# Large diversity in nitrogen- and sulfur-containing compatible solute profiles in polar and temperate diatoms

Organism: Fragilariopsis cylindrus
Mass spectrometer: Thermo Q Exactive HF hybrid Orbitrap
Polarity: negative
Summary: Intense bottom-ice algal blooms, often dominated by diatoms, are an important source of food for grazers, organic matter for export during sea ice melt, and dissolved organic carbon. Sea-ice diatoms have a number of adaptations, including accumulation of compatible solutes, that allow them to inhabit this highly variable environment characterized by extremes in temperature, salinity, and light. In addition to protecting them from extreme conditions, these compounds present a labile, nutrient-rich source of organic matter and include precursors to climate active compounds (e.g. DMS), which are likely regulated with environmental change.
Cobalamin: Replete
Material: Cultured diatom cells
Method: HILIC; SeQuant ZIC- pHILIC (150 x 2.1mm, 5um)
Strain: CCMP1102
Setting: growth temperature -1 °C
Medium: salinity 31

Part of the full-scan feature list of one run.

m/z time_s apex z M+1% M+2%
110.043 1092 1.4e5 - - -
94.029 1092 1.4e5 - - -
140.046 1092 1.3e5 - - -
259.023 1092 1.3e5 - - -
115.075 1093 9.3e4 - - -
203.088 1095 2.6e5 - - -
117.018 1096 1.5e5 - - -
146.024 1096 9.2e4 - - -
127.050 1097 1.5e5 - - -
115.039 1097 1.1e5 - - -
61.998 1099 2.6e5 - - -
72.992 1099 1.2e5 - - -
90.009 1100 5.5e5 - - -
157.051 1100 5.2e5 - - -
61.017 1100 3.3e5 - - -
133.040 1100 2.6e5 - - -
190.073 1100 2.5e5 - - -
116.024 1100 2.4e5 - - -
89.013 1100 2.4e5 - - -
60.957 1100 2.3e5 - - -
202.073 1100 1.7e5 - - -
213.088 1100 1.3e5 - - -
94.029 1101 1.6e5 - - -
139.050 1101 1.1e5 - - -
61.009 1102 1.7e5 - - -
84.008 1102 1.4e5 - - -
191.019 1102 1.1e5 - - -
89.023 1102 1.0e5 - - -
136.939 1103 1.3e5 - - -
101.060 1103 1.1e5 - - -
146.101 1103 1.1e5 - - -
107.037 1104 1.4e5 - - -
61.027 1105 3.2e5 - - -
134.981 1106 1.5e5 - - -
243.081 1106 1.4e5 - - -
66.009 1107 6.5e5 - - -
108.019 1107 5.2e5 - - -
65.997 1107 4.5e5 - - -
113.035 1107 2.0e5 - - -
164.046 1107 1.6e5 - - -
